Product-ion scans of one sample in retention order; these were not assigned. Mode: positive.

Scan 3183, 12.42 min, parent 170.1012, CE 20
68.0530 = 73
83.0641 = 155
95.0637 = 292
96.0716 = 1000
97.0785 = 206
109.0794 = 413
124.0911 = 256
126.1064 = 202

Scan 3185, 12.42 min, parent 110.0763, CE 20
81.0477 = 598
82.0558 = 1000
83.0636 = 836
110.0750 = 580

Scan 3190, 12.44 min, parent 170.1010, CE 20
81.0475 = 69
83.0645 = 69
95.0641 = 229
96.0716 = 1000
97.0786 = 160
109.0799 = 312
124.0907 = 142
126.1064 = 163
170.0975 = 361

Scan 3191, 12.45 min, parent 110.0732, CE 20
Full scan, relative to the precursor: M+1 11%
82.0555 = 854
83.0630 = 1000
110.0759 = 547

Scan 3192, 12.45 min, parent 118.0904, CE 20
118.0905 = 1000

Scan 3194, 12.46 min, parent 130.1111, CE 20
71.0634 = 1000

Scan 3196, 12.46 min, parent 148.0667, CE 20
84.0478 = 1000

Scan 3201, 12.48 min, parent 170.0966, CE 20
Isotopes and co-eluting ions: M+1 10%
68.0525 = 102
83.0637 = 102
95.0634 = 339
96.0715 = 1000
97.0786 = 193
109.0799 = 370
124.0905 = 162
125.0747 = 94
126.1063 = 224
170.0973 = 384

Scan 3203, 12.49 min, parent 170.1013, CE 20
95.0636 = 261
96.0717 = 1000
97.0787 = 188
109.0798 = 426
124.0908 = 128
125.0750 = 75
126.1070 = 150

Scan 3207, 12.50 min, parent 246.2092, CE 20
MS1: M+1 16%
88.0799 = 259
228.2009 = 159
246.2120 = 1000

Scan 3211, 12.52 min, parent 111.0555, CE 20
82.0559 = 1000
83.0636 = 663

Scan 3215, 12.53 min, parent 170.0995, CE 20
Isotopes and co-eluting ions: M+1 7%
68.0523 = 61
83.0638 = 63
95.0641 = 254
96.0716 = 1000
97.0790 = 134
109.0795 = 317
124.0911 = 177
125.0747 = 70
126.1064 = 196
170.0969 = 387

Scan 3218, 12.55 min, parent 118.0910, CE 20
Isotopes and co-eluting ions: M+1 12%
118.0902 = 1000

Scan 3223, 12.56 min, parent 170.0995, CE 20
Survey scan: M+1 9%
83.0634 = 125
95.0636 = 304
96.0717 = 1000
97.0782 = 160
109.0793 = 311
124.0913 = 140
126.1065 = 228
170.0978 = 434

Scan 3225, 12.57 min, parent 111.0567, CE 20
82.0557 = 1000
83.0631 = 957
111.0587 = 780

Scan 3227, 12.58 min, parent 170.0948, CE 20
68.0525 = 77
83.0637 = 71
95.0635 = 295
96.0718 = 1000
97.0786 = 228
109.0801 = 311
124.0913 = 218
126.1065 = 110
170.0973 = 481

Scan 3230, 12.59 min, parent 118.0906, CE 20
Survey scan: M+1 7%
118.0905 = 1000

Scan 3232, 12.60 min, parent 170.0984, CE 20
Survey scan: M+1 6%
81.0477 = 56
83.0631 = 94
95.0633 = 223
96.0715 = 1000
97.0791 = 192
109.0796 = 286
124.0908 = 120
125.0755 = 93
126.1067 = 194
170.0975 = 394

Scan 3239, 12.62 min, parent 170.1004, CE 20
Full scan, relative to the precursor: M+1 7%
83.0639 = 68
95.0639 = 232
96.0716 = 1000
97.0792 = 166
109.0797 = 321
124.0910 = 145
125.0757 = 72
126.1073 = 229
170.0976 = 514

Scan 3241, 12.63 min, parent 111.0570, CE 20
82.0554 = 1000
83.0632 = 747
111.0600 = 452

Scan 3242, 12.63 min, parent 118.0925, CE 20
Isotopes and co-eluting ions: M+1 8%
118.0908 = 1000

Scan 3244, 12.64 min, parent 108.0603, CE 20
81.0481 = 1000
82.0558 = 997
83.0634 = 551

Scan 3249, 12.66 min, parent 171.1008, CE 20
68.0520 = 65
83.0631 = 108
95.0639 = 323
96.0719 = 1000
97.0788 = 167
109.0797 = 407
124.0905 = 178
125.0754 = 63
126.1066 = 198

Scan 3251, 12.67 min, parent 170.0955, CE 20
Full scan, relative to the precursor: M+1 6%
68.0517 = 47
83.0638 = 91
95.0635 = 210
96.0714 = 1000
97.0789 = 173
109.0797 = 293
124.0902 = 105
125.0756 = 53
126.1065 = 157
170.0970 = 403

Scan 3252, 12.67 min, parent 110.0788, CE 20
81.0481 = 1000
82.0555 = 944
83.0642 = 911

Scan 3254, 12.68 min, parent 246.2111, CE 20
88.0797 = 200
228.2012 = 212
246.2109 = 1000

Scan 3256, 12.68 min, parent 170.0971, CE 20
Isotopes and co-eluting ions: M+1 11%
68.0521 = 75
81.0480 = 55
83.0645 = 58
95.0635 = 330
96.0717 = 1000
97.0788 = 224
109.0800 = 348
124.0916 = 128
126.1068 = 215
170.0972 = 457

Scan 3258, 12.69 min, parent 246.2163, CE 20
88.0786 = 255
246.2124 = 1000

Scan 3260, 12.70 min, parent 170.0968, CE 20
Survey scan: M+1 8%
68.0523 = 73
83.0640 = 80
95.0637 = 259
96.0718 = 1000
97.0788 = 201
109.0797 = 364
124.0910 = 136
125.0753 = 60
126.1075 = 200
170.0978 = 470

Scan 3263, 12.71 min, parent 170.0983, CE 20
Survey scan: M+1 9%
68.0522 = 68
83.0635 = 89
95.0635 = 251
96.0712 = 1000
97.0789 = 204
109.0795 = 266
124.0908 = 160
125.0755 = 65
126.1065 = 155
170.0975 = 426

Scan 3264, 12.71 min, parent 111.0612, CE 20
81.0483 = 602
82.0549 = 748
83.0637 = 844
111.0590 = 1000

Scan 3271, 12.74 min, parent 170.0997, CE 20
68.0521 = 123
83.0638 = 98
95.0639 = 296
96.0713 = 1000
97.0794 = 161
109.0796 = 380
124.0914 = 177
126.1060 = 198
170.0973 = 499

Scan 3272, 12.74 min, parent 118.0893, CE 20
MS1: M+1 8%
118.0904 = 1000

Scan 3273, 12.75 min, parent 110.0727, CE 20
81.0480 = 561
82.0558 = 1000
83.0639 = 861

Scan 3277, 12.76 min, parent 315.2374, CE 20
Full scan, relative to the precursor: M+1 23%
81.0726 = 139
93.0735 = 163
135.1219 = 152
193.1282 = 216
259.1733 = 128
299.2055 = 108
313.2216 = 106
315.2384 = 1000

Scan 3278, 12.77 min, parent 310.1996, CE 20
223.1182 = 58
295.1746 = 1000
296.1783 = 178
297.1895 = 59

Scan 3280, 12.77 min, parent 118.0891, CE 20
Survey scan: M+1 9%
118.0908 = 1000

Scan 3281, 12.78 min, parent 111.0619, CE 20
82.0559 = 1000
83.0636 = 536
111.0589 = 768

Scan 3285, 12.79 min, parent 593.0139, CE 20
133.0324 = 531
248.0270 = 1000
363.0228 = 852

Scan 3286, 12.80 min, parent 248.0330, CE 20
116.0043 = 238
133.0323 = 589
228.2009 = 194
246.2129 = 1000

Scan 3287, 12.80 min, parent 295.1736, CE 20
295.1748 = 1000

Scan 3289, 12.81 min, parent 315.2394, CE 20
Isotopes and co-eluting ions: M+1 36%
69.0724 = 124
81.0732 = 194
93.0735 = 142
123.0478 = 117
135.1215 = 119
193.1270 = 355
259.1739 = 124
299.2077 = 199
313.2223 = 244
315.2380 = 1000

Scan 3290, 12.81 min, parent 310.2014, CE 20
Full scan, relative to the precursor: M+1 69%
295.1755 = 1000
296.1786 = 196
297.1875 = 44

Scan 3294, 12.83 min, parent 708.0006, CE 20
248.0274 = 930
363.0208 = 994
478.0179 = 1000

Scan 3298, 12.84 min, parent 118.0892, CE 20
118.0901 = 1000

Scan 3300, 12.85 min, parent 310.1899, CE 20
223.1175 = 39
295.1750 = 1000
296.1787 = 255

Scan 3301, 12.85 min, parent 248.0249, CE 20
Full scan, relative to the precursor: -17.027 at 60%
81.0736 = 197
88.0786 = 320
116.0061 = 274
133.0322 = 668
246.2115 = 1000

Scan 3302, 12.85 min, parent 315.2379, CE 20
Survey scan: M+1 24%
81.0725 = 228
93.0725 = 180
135.1207 = 143
193.1277 = 290
259.1728 = 105
271.1750 = 93
299.2061 = 103
313.2218 = 201
315.2375 = 1000

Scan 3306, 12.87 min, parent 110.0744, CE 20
81.0488 = 965
82.0556 = 1000

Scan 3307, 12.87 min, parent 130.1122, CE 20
71.0632 = 1000

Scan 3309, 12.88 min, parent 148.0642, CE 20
84.0478 = 1000

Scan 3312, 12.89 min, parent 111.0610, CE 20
82.0558 = 1000
83.0631 = 661
111.0586 = 545

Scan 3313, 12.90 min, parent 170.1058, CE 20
95.0641 = 463
96.0722 = 1000
97.0793 = 343
109.0800 = 365
126.1058 = 284

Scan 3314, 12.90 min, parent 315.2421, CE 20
81.0721 = 163
93.0730 = 148
135.1210 = 158
193.1271 = 405
259.1772 = 139
313.2234 = 153
315.2385 = 1000

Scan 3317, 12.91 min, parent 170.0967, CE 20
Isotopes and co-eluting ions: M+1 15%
95.0638 = 338
96.0715 = 1000
97.0795 = 244
109.0803 = 341
124.0908 = 139
126.1064 = 241
170.0973 = 353

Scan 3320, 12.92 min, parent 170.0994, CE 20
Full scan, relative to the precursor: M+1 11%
81.0468 = 115
83.0635 = 98
95.0637 = 293
96.0716 = 1000
97.0788 = 188
109.0796 = 375
124.0906 = 114
126.1060 = 214
170.0969 = 492

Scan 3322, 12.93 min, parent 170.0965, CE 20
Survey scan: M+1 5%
95.0637 = 302
96.0716 = 1000
97.0785 = 178
109.0800 = 349
124.0912 = 155
126.1061 = 191
170.0977 = 422

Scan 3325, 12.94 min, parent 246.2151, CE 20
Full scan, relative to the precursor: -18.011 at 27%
81.0735 = 180
246.2120 = 1000

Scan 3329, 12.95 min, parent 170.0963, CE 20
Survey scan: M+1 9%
68.0526 = 72
81.0475 = 61
83.0639 = 57
95.0637 = 279
96.0716 = 1000
97.0787 = 186
109.0794 = 363
124.0909 = 158
126.1074 = 119
170.0976 = 469

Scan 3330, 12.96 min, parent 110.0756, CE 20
81.0487 = 492
82.0553 = 976
83.0642 = 1000

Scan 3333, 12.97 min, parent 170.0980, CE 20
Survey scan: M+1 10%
68.0525 = 59
83.0638 = 76
95.0638 = 224
96.0718 = 1000
97.0790 = 199
109.0796 = 322
124.0918 = 99
125.0747 = 69
126.1060 = 151
170.0975 = 358

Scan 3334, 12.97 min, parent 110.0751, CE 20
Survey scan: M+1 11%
81.0485 = 407
82.0556 = 1000
83.0641 = 662
110.0741 = 499

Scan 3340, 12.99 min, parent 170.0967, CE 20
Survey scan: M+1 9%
68.0520 = 73
83.0635 = 86
95.0634 = 206
96.0715 = 1000
97.0787 = 145
109.0801 = 358
124.0911 = 139
125.0755 = 68
126.1078 = 165
170.0975 = 410

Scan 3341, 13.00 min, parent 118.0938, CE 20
118.0897 = 1000

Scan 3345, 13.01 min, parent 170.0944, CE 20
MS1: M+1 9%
83.0633 = 115
95.0640 = 236
96.0716 = 1000
97.0780 = 147
109.0800 = 354
124.0910 = 54
126.1063 = 202
170.0977 = 443

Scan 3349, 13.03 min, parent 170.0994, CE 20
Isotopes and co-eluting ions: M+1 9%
68.0520 = 61
83.0635 = 85
95.0635 = 287
96.0717 = 1000
97.0789 = 151
109.0798 = 364
124.0909 = 92
125.0741 = 68
126.1068 = 224
170.0975 = 440

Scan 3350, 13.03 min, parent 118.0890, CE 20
118.0899 = 1000

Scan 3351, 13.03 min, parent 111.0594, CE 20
82.0552 = 614
83.0637 = 1000
111.0580 = 510

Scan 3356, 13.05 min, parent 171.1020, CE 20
68.0522 = 62
83.0637 = 60
95.0643 = 231
96.0717 = 1000
97.0788 = 144
109.0797 = 364
124.0900 = 86
126.1065 = 179

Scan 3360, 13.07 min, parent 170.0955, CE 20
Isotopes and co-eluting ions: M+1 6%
83.0636 = 62
95.0636 = 208
96.0716 = 1000
97.0789 = 137
109.0799 = 385
124.0915 = 125
125.0747 = 103
126.1063 = 247
170.0975 = 426

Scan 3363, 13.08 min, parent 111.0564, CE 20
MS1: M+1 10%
82.0558 = 1000
83.0643 = 844
95.0642 = 405
111.0583 = 568

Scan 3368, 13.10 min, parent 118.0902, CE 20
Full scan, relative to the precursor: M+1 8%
118.0906 = 1000

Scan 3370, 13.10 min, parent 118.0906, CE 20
118.0901 = 1000

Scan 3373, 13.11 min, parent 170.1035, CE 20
68.0522 = 98
83.0631 = 86
95.0635 = 249
96.0716 = 1000
97.0792 = 229
109.0797 = 322
124.0906 = 71
125.0747 = 89
126.1062 = 171

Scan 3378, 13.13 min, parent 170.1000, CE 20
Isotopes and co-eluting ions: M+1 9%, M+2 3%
83.0640 = 59
95.0637 = 365
96.0716 = 1000
97.0789 = 177
109.0798 = 340
124.0907 = 62
125.0754 = 73
126.1073 = 152
170.0969 = 449

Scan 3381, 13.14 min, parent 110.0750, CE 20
82.0554 = 1000
83.0638 = 554

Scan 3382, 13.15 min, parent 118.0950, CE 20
118.0902 = 1000

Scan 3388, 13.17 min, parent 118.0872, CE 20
118.0907 = 1000

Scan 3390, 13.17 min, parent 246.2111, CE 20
88.0783 = 353
228.2003 = 221
246.2111 = 1000

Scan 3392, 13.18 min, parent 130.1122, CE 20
71.0634 = 1000

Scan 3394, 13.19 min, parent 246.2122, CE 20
88.0790 = 182
246.2111 = 1000

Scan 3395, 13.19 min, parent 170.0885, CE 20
83.0632 = 65
95.0639 = 230
96.0717 = 1000
97.0786 = 180
109.0795 = 302
126.1060 = 172

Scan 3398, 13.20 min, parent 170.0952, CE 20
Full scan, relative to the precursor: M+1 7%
68.0522 = 79
83.0639 = 82
95.0638 = 330
96.0718 = 1000
97.0789 = 204
109.0800 = 341
126.1067 = 245
170.0968 = 550

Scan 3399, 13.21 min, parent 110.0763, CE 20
82.0551 = 1000
83.0634 = 835

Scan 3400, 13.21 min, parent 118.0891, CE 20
118.0904 = 1000

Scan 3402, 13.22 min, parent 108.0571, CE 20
81.0481 = 1000
82.0550 = 646
83.0635 = 950

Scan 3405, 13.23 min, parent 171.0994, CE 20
68.0519 = 72
83.0639 = 110
95.0634 = 346
96.0715 = 1000
97.0785 = 151
109.0797 = 306
124.0905 = 81
125.0754 = 73
126.1074 = 193

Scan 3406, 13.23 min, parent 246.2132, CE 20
88.0793 = 251
246.2124 = 1000

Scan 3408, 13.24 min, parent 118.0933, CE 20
118.0904 = 1000

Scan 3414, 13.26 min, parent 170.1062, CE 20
68.0519 = 79
83.0636 = 77
95.0636 = 286
96.0719 = 1000
97.0787 = 191
109.0795 = 287
126.1063 = 162

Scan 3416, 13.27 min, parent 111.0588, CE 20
82.0561 = 1000
83.0638 = 784
111.0591 = 382

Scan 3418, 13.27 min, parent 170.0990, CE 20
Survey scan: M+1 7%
83.0649 = 70
95.0646 = 196
96.0716 = 1000
97.0790 = 231
109.0800 = 365
124.0910 = 88
125.0751 = 98
126.1070 = 173
170.0976 = 418

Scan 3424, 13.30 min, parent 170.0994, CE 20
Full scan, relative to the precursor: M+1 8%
83.0642 = 104
95.0644 = 261
96.0718 = 1000
97.0776 = 186
109.0797 = 311
126.1063 = 210
170.0978 = 370

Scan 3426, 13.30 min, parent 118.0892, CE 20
118.0906 = 1000

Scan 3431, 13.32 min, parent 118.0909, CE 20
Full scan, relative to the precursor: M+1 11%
118.0903 = 1000

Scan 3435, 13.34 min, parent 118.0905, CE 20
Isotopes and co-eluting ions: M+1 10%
118.0907 = 1000

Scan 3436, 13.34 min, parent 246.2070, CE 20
81.0727 = 713
88.0795 = 1000
228.2019 = 754

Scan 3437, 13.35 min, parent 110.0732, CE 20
81.0482 = 546
82.0557 = 1000
83.0639 = 854

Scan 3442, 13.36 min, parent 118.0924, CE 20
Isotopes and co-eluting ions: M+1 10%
118.0907 = 1000

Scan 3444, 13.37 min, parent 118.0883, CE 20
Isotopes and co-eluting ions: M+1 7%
118.0907 = 1000

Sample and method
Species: Homo sapiens
Acquired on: Bruker Impact II QqTOF
Clinical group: compensated NAFLD-related cirrhosis
Method: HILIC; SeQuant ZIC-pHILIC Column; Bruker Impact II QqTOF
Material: serum
Sample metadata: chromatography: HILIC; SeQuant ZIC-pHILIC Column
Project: Cirrhosis-related metabolomics study
